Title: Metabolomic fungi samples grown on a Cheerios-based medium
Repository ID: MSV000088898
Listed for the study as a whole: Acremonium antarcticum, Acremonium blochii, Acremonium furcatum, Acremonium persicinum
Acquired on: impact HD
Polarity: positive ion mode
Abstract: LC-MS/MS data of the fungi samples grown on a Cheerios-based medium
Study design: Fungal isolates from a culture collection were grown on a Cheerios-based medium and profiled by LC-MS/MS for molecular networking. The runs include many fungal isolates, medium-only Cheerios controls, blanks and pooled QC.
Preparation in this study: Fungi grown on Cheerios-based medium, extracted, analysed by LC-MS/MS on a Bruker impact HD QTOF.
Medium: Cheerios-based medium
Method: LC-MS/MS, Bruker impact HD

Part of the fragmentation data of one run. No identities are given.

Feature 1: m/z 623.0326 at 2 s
247.9368 4
269.9424 6
291.9437 7
331.9513 8
351.9608 13
353.9554 6
371.9679 5
393.9712 20
413.9770 11
415.9693 10
455.9859 15
475.9982 12
477.9893 30
540.0074 99
541.0056 10
542.0046 6
558.0182 30
623.0316 100

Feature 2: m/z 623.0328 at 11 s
245.9378 5
331.9519 5
333.9595 7
351.9612 4
353.9584 7
373.9646 5
393.9715 18
413.9805 5
415.9724 12
455.9869 16
475.9965 23
477.9908 31
478.9872 5
540.0045 100
541.0035 13
558.0145 25
602.0251 6
623.0322 96

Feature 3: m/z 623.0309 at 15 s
136.0611 6
245.9336 4
269.9359 8
289.9467 13
309.9538 5
331.9559 10
333.9482 8
351.9574 9
352.9538 6
366.0114 4
393.9688 16
413.9748 11
415.9689 16
455.9852 16
475.9945 13
477.9882 44
478.9753 9
540.0069 95
541.0129 8
558.0234 16
559.0220 5
623.0323 100

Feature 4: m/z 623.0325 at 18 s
265.9447 4
287.9482 4
329.9567 7
331.9553 13
349.9664 5
353.9552 4
354.9348 5
371.9578 4
373.9721 5
393.9653 17
413.9759 8
414.9622 5
415.9713 15
416.9751 4
455.9882 23
475.9936 16
477.9865 26
540.0062 79
541.0053 9
558.0170 36
559.0203 6
623.0289 100

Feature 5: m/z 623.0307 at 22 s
269.9342 5
287.9506 4
290.9262 4
291.9388 4
329.9600 6
331.9565 6
333.9478 4
349.9623 4
354.9459 5
393.9688 10
394.9679 3
413.9761 12
415.9640 8
455.9868 10
457.9859 8
475.9915 14
477.9872 25
478.9815 5
540.0043 68
541.0063 9
558.0143 19
623.0350 100

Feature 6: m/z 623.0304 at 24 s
248.9181 5
274.9363 5
289.9409 7
290.9252 5
331.9510 7
332.9360 6
349.9633 5
352.9506 5
393.9673 23
395.9694 5
413.9770 15
414.9637 5
415.9695 11
455.9856 16
457.9802 5
475.9979 18
477.9906 21
478.9880 6
540.0054 84
540.9947 5
558.0161 28
623.0314 100

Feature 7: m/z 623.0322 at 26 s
167.9367 5
267.9412 5
269.9297 5
287.9525 7
289.9431 10
311.9495 5
331.9498 7
351.9615 8
393.9710 24
411.9736 5
413.9748 13
414.9620 6
415.9700 9
455.9870 26
475.9935 22
477.9900 35
478.9812 5
540.0073 92
541.0064 9
558.0185 27
623.0330 100

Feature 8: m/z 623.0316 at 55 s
125.9912 8
248.9795 4
270.9187 5
287.9481 5
289.9422 9
329.9555 7
331.9549 6
333.9409 4
336.9467 5
351.9621 6
373.9726 6
391.9755 8
393.9698 17
413.9775 8
415.9722 14
455.9870 19
475.9930 10
477.9905 41
540.0064 88
541.0200 9
558.0186 28
623.0311 100

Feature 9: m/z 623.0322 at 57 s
245.9387 4
269.9402 5
287.9500 6
289.9460 6
290.9288 5
329.9594 5
331.9559 16
333.9530 5
351.9634 5
393.9714 24
413.9759 10
415.9723 12
455.9903 21
457.9840 8
475.9928 14
477.9891 38
479.0049 4
540.0064 82
541.0103 10
558.0157 22
559.0189 7
623.0318 100

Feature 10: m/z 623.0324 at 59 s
291.9375 4
292.9258 4
331.9553 9
349.9575 4
351.9608 5
373.9654 5
393.9733 15
413.9799 10
415.9741 9
455.9914 17
457.9823 7
475.9942 13
477.9845 31
540.0055 86
541.0093 9
558.0156 26
559.0082 5
623.0347 100

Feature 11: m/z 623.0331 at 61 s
245.9386 5
287.9492 6
290.9268 8
329.9591 5
331.9535 8
333.9525 4
351.9664 9
353.9554 8
371.9742 7
393.9695 16
413.9774 12
415.9730 16
455.9866 17
457.9873 10
475.9958 19
477.9855 33
540.0053 92
541.0109 13
558.0158 30
623.0317 100

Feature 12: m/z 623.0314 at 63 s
125.9901 6
290.9233 4
329.9577 6
331.9492 5
333.9487 8
351.9623 9
353.9543 4
371.9644 4
373.9633 9
393.9684 12
395.9677 6
413.9743 9
415.9729 10
416.9621 7
455.9852 9
457.9780 6
475.9915 16
477.9883 32
540.0051 79
541.0034 11
558.0148 34
623.0349 100

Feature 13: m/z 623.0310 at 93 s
125.9880 7
269.9264 5
289.9414 10
290.9265 7
309.9523 5
331.9515 17
336.9430 5
349.9619 5
393.9680 28
413.9796 17
414.9641 7
415.9701 18
416.9604 6
455.9852 20
475.9918 28
477.9931 41
520.0012 5
540.0047 95
541.0069 6
558.0165 44
559.0223 5
623.0305 100

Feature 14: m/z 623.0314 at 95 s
191.9581 4
245.9371 4
269.9278 5
289.9431 5
310.9981 4
331.9558 9
333.9484 9
351.9603 7
393.9715 14
413.9806 4
415.9714 17
455.9808 6
457.9782 5
475.9922 16
477.9886 32
540.0043 82
541.0056 8
558.0149 23
559.0156 4
623.0342 100

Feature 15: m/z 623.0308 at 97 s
289.9399 4
311.9492 6
331.9569 10
336.9446 4
351.9569 4
354.9476 4
393.9696 21
395.9551 4
413.9774 8
415.9691 8
435.9707 5
455.9881 15
457.9862 10
475.9932 12
476.9910 4
477.9908 30
478.9858 6
540.0071 71
541.0154 9
558.0101 14
559.0251 6
623.0319 100

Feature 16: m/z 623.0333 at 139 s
125.9896 6
289.9421 6
290.9255 5
329.9594 7
331.9565 10
349.9609 4
351.9633 4
373.9713 5
393.9695 13
395.9678 6
413.9794 12
415.9707 14
416.9483 5
455.9917 15
475.9918 19
477.9915 29
478.9970 5
540.0070 100
541.0031 14
558.0184 25
623.0283 87

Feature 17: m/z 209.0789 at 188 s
91.0548 4
119.0475 7
137.0584 59
165.0537 100
166.0571 11
209.0780 4

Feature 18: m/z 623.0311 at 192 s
191.0638 6
269.9381 5
289.9406 15
307.1528 7
309.1628 8
337.1155 6
337.1622 6
351.9620 9
352.9445 6
393.9756 12
395.9618 9
413.9805 7
415.9808 6
455.9919 14
457.9830 9
475.9907 24
477.9866 34
478.9912 9
540.0054 91
541.0097 8
558.0157 30
623.0344 100

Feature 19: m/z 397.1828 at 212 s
109.0638 5
123.0412 12
137.0578 9
139.0742 5
163.0698 7
177.0874 4
181.0848 5
191.0706 13
193.0840 6
207.1017 5
209.0763 23
219.0648 100
220.0680 9
237.1109 8
255.1184 5
267.1191 10

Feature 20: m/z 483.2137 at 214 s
176.0724 6
177.0580 8
181.0868 10
190.0870 20
191.0702 100
192.0701 10
193.0806 7
197.0809 11
209.0748 13
218.0792 8
219.0640 61
220.0691 11
237.1082 9
251.1243 8
253.1035 11
267.1200 12
272.1236 8
283.1170 6
437.2094 21
465.2020 19
466.2034 7
481.2372 8

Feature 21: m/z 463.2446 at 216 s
132.1043 8
149.0595 9
165.0916 5
190.0869 20
191.0685 100
192.0714 9
193.0818 6
209.0829 5
218.0787 10
219.0641 80
220.0684 13
223.0961 5
245.1843 7
262.1435 7
293.1409 8
403.2131 4
417.2365 20
418.2433 5
445.2351 29
446.2378 11
463.2397 6

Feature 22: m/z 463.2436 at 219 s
86.0960 6
149.0570 5
177.0539 8
190.0851 29
191.0693 100
192.0733 15
218.0815 13
219.0642 83
220.0664 8
262.1447 5
417.2394 22
418.2408 5
431.2145 5
445.2341 29
446.2373 7
463.2429 4

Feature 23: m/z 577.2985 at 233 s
285.1315 18
441.2462 100
442.2487 23
577.2995 27

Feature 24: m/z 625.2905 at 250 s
209.0740 3
323.1470 3
325.1629 3
393.9691 3
475.9944 3
540.0060 14
558.0181 4
622.0298 68
623.0308 19
625.2902 100

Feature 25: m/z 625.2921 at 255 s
393.9679 4
477.9874 8
540.0001 12
541.0139 4
607.2802 10
608.2814 5
622.0294 100
623.0305 26
625.2896 38

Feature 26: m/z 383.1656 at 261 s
99.0834 6
109.0674 9
121.0627 11
123.0394 11
123.0811 6
134.0969 15
137.0569 9
151.0373 14
151.0715 6
179.1059 11
187.1503 9
197.0802 12
219.0655 11
221.1136 7
234.0788 13
249.0643 100
250.0696 27
251.0789 6
253.1020 8
262.0728 13
323.1121 16
351.1135 9

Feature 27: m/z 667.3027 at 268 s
123.0387 13
123.0785 10
137.0551 14
177.0896 9
193.0853 10
195.0577 8
209.0772 10
219.0647 11
223.0973 10
237.1126 11
281.1354 12
309.1686 11
318.3043 10
329.1556 8
351.1777 8
353.1539 9
365.1585 8
369.1868 8
398.2372 7
607.2893 11
608.2842 12
667.3018 100

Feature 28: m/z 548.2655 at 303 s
123.0401 16
123.0790 17
137.0578 10
137.0938 7
179.0695 11
179.1002 8
181.0836 11
193.0832 17
197.0804 9
211.0953 11
249.1122 8
263.1602 9
280.0594 14
291.1216 7
298.0753 19
299.0728 7
321.1750 9
470.2352 100
471.2377 48
472.2445 8
488.2445 19
489.2432 12

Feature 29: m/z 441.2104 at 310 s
95.0836 5
97.0648 5
102.0912 9
109.1029 5
123.0399 17
123.0813 12
137.0565 9
149.0580 7
150.0512 6
177.0904 6
193.0828 7
197.0789 8
209.0783 6
219.0642 7
225.0713 5
237.1136 9
283.2626 61
284.2684 7
300.2881 13
301.2940 7
340.3203 100
341.3235 18

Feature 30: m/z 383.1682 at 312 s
106.0639 46
123.0419 5
124.0425 5
132.0430 19
150.0541 100
181.0807 6
192.1025 5
193.0784 4
237.1051 4
311.1968 10

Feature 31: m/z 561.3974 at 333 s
97.0652 7
123.0413 9
123.0783 7
124.0433 6
163.1094 4
165.0925 4
181.0839 8
193.0839 9
195.0948 9
209.0772 9
249.1069 6
255.1199 5
277.1029 5
279.1170 8
295.1510 5
305.1346 4
309.1715 4
329.1552 5
361.2696 5
558.3080 4
559.3128 5
561.3956 100

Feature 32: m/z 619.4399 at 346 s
97.0625 2
123.0416 4
123.0788 2
124.0457 2
137.0562 2
179.0658 2
181.0822 2
193.0850 2
207.0970 3
209.0774 4
251.1247 2
281.1381 2
295.1199 2
313.1597 2
329.1595 6
353.9588 2
475.9936 4
477.9934 5
540.0071 12
558.0202 3
617.4173 3
619.4389 100

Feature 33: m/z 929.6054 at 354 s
123.0410 20
123.0800 9
137.0579 11
181.0831 14
195.0982 10
197.0754 12
209.0793 13
237.1083 14
239.0924 9
255.1196 8
283.1158 9
311.1421 12
407.2371 12
473.2312 10
474.2841 64
475.2859 20
476.2979 100
477.2275 11
477.3029 43
497.2234 9
543.3398 16
557.3016 10

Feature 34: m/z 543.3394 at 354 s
97.0645 5
123.0387 5
123.0781 8
181.0844 8
195.0988 10
197.0779 7
209.0780 6
237.1084 7
251.1264 5
267.1226 4
407.2409 100
408.2437 24
409.2453 5
543.3395 20

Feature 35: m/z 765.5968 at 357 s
106.0500 13
128.0309 4
197.0769 4
372.3148 5
381.1898 5
383.1694 5
385.1847 5
394.2939 100
395.2972 20
407.2387 7

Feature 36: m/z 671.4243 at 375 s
123.0403 5
137.0559 3
181.0842 3
195.0993 2
209.0803 2
360.2144 43
361.2191 9
407.2401 44
408.2436 10
615.3654 3
669.4062 2
671.4243 100

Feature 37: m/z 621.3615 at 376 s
123.0423 2
137.0558 2
165.0864 1
181.0846 1
195.0998 1
197.0783 1
209.0757 1
339.1442 1
455.9857 1
475.9909 1
477.9874 2
519.2933 3
521.3109 6
522.3223 2
540.0063 4
544.2838 1
558.0072 2
565.3018 3
618.3576 3
619.3513 2
619.4351 4
621.3619 100

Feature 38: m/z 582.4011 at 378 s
136.0743 7
169.0491 24
202.1232 19
203.1066 8
204.1378 25
220.1335 9
230.1173 85
231.1199 13
232.1333 100
233.1361 15
248.1277 24
258.1119 18
260.1289 13
276.1231 85
277.1253 14
278.1377 12
294.1335 34
295.1378 7
304.1182 41
322.1290 62
323.1328 10
378.1917 9

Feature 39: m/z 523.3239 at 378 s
123.0407 2
193.0851 2
209.0805 2
221.1158 2
237.1056 2
263.1228 2
265.1027 2
307.1564 2
465.2470 4
467.2623 6
521.3108 44
523.3254 100

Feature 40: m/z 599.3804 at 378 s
169.0485 19
181.0827 20
202.1199 15
204.1370 17
230.1186 48
232.1325 80
237.1091 19
248.1257 18
260.1292 13
276.1230 71
278.1382 13
294.1341 33
295.1495 16
304.1189 34
322.1295 100
323.1322 14
329.1568 15
331.1538 23
378.1918 27
390.2283 15
546.3058 37
548.3207 69

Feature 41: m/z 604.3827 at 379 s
546.3022 10
548.3191 7
602.3674 100
604.3818 82

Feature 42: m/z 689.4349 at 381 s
123.0415 16
137.0554 9
181.0815 11
183.0612 10
195.0975 8
197.0766 11
209.0773 10
251.1055 7
253.1039 6
255.1198 13
279.1042 8
307.0922 8
313.1625 6
325.1818 6
329.1581 13
353.1734 8
357.1511 6
369.1812 6
381.1678 8
385.1797 8
686.4355 7
689.4353 100

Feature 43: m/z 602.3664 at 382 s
123.0405 21
123.0760 12
165.0524 10
181.0830 20
183.0619 16
195.0982 18
197.0755 19
209.0782 12
237.1080 18
251.1184 9
279.0981 10
283.1154 11
295.1497 12
309.1638 10
311.1460 16
329.1587 21
341.1557 11
353.1721 19
543.4346 10
546.3080 18
548.3209 15
602.3667 100

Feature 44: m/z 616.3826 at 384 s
123.0408 2
137.0559 1
181.0839 1
193.0818 1
197.0769 1
209.0771 1
244.1334 1
246.1475 1
253.1027 1
255.1188 1
311.1442 1
313.1617 1
329.1566 1
345.1704 1
486.2419 1
488.2627 1
504.2537 1
560.3181 9
561.3187 3
562.3352 6
563.3365 1
616.3821 100

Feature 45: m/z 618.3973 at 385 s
123.0414 1
181.0820 1
197.0774 1
255.1186 1
329.1586 2
369.1683 1
540.0028 2
560.3187 2
561.3224 1
562.3361 8
563.3409 3
616.3829 27
618.3976 100

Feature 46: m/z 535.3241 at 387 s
101.0585 5
109.1013 4
123.0412 7
137.0548 4
179.0678 7
181.0838 4
193.0793 4
195.0966 8
197.0760 4
209.0792 4
221.1142 4
235.1266 6
237.1090 8
253.1454 5
269.1389 4
295.1169 5
307.1486 4
479.2653 11
532.3646 8
533.3091 4
533.3998 7
535.3252 100

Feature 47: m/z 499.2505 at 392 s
121.0612 45
123.0401 100
137.0558 71
163.0720 31
177.0864 38
179.0673 67
179.1028 36
181.0817 62
193.0824 69
195.0970 63
197.0756 30
209.0773 52
223.0937 55
237.1090 89
251.0853 30
251.1232 34
253.1028 38
255.1230 39
267.1204 63
295.1513 65
369.1837 39
497.2648 32

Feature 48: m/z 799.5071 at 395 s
123.0407 4
137.0555 3
151.0718 2
181.0829 2
184.0726 3
195.1012 2
209.0770 2
219.1233 2
255.1212 3
266.1457 2
279.1560 15
280.1612 2
360.2136 3
407.2398 26
408.2438 5
488.2991 21
489.2987 5
663.4073 18
664.4093 6
665.4187 1
797.4969 2
799.5084 100

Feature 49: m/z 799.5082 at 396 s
123.0404 3
151.0716 4
209.0796 2
219.1225 3
223.0935 2
255.1206 2
266.1504 2
279.1545 9
280.1626 2
360.2117 2
407.2399 41
408.2440 10
488.2967 33
489.3009 9
490.3102 2
663.4067 15
664.4088 6
799.5076 100

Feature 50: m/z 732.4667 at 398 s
602.3303 1
676.4030 5
677.4050 2
730.4514 8
732.4670 100

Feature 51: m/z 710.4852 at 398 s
256.1332 19
260.1284 15
284.1272 79
286.1435 50
302.1383 77
303.1427 14
304.1523 18
312.1244 29
314.1378 27
330.1344 100
331.1365 22
332.1483 20
348.1444 71
349.1476 15
358.1281 26
358.2011 18
376.1395 98
377.1428 23
386.1960 42
394.1507 29
404.2068 24
450.2128 15

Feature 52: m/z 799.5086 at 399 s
123.0405 16
137.0555 15
181.0827 14
184.0746 15
195.0986 14
197.0787 8
209.0773 11
237.1091 11
253.1040 9
255.1190 11
267.1209 11
323.1483 9
407.2405 27
429.2025 12
488.3029 20
503.2720 12
504.2770 9
577.3473 14
578.3539 23
652.4324 11
732.4655 17
799.5115 100

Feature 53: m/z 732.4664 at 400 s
674.3876 4
676.4019 6
730.4512 59
732.4661 100

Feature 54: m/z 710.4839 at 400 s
123.0416 49
137.0564 27
181.0828 32
237.1097 28
256.1331 54
260.0925 53
267.1196 39
284.1273 100
285.1288 32
286.1443 31
302.1378 58
328.1181 39
330.1324 90
346.1295 32
348.1435 35
358.2017 96
374.1224 94
375.1272 35
376.1382 76
386.1971 85
460.2709 46
708.4633 27

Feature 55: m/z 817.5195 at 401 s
123.0400 6
137.0553 4
181.0806 2
195.0976 3
197.0794 3
209.0771 3
223.0958 2
237.1086 3
253.1042 2
255.1168 3
279.1553 3
295.1492 3
323.1439 2
353.1570 2
365.1954 2
381.1870 2
403.1986 2
441.2128 2
455.2267 2
761.4521 4
814.5282 3
817.5206 100

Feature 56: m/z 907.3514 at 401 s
123.0410 80
137.0553 32
181.0836 35
193.0840 29
195.0969 26
197.0781 46
209.0778 45
211.0920 47
237.1076 39
251.1251 41
253.1056 33
271.1077 28
283.1183 28
311.1484 33
407.2414 57
441.2127 28
455.2325 30
473.2358 30
488.3035 50
651.4087 86
652.4229 32
907.3566 100

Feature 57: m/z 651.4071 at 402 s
123.0403 18
137.0563 7
177.0883 10
181.0806 14
195.0982 12
197.0738 7
209.0770 12
211.0955 8
221.1188 7
223.0928 8
235.1329 7
237.1087 14
239.0871 7
251.1231 12
279.1586 7
307.1531 8
351.1745 12
593.3312 8
649.3382 9
649.3939 88
649.4522 13
651.4084 100

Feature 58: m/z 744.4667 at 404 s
123.0402 1
181.0825 1
223.0939 1
237.1081 1
255.1209 1
267.1187 1
295.1507 1
614.3328 1
632.3375 1
688.4028 6
689.4077 2
690.4167 3
691.4273 1
744.4664 100

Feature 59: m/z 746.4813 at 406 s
663.4068 3
688.4075 4
690.4224 6
744.4664 80
746.4811 100

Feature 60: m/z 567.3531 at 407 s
123.0400 39
173.0588 24
181.0824 31
187.0749 45
197.0807 17
209.0791 37
215.0698 100
216.0717 20
233.0811 60
235.0966 27
237.1062 23
243.0661 35
253.1032 19
261.0753 26
261.1484 31
275.1263 36
289.1431 95
295.1479 18
307.1538 18
311.1457 17
317.1389 42
323.1472 21

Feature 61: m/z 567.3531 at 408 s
121.0629 14
123.0409 47
137.0568 16
181.0824 20
187.0750 37
205.0862 21
209.0795 33
215.0707 100
216.0736 15
233.0797 52
237.1111 20
243.0647 20
253.1082 14
261.0745 26
261.1473 37
267.1204 22
275.1271 24
289.1439 92
295.1465 15
317.1395 55
325.1598 16
363.2199 16

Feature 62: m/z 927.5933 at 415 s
123.0393 3
151.0714 3
181.0847 2
195.1001 2
197.0773 1
209.0753 1
219.1238 7
223.0922 2
251.1253 1
266.1476 4
269.1377 2
279.1577 4
347.2049 3
360.2169 2
407.2419 20
408.2461 5
459.2217 2
616.3842 19
617.3831 4
663.4033 4
706.4419 1
927.5946 100

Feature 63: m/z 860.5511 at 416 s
804.4873 3
805.4942 1
858.5344 8
860.5507 100
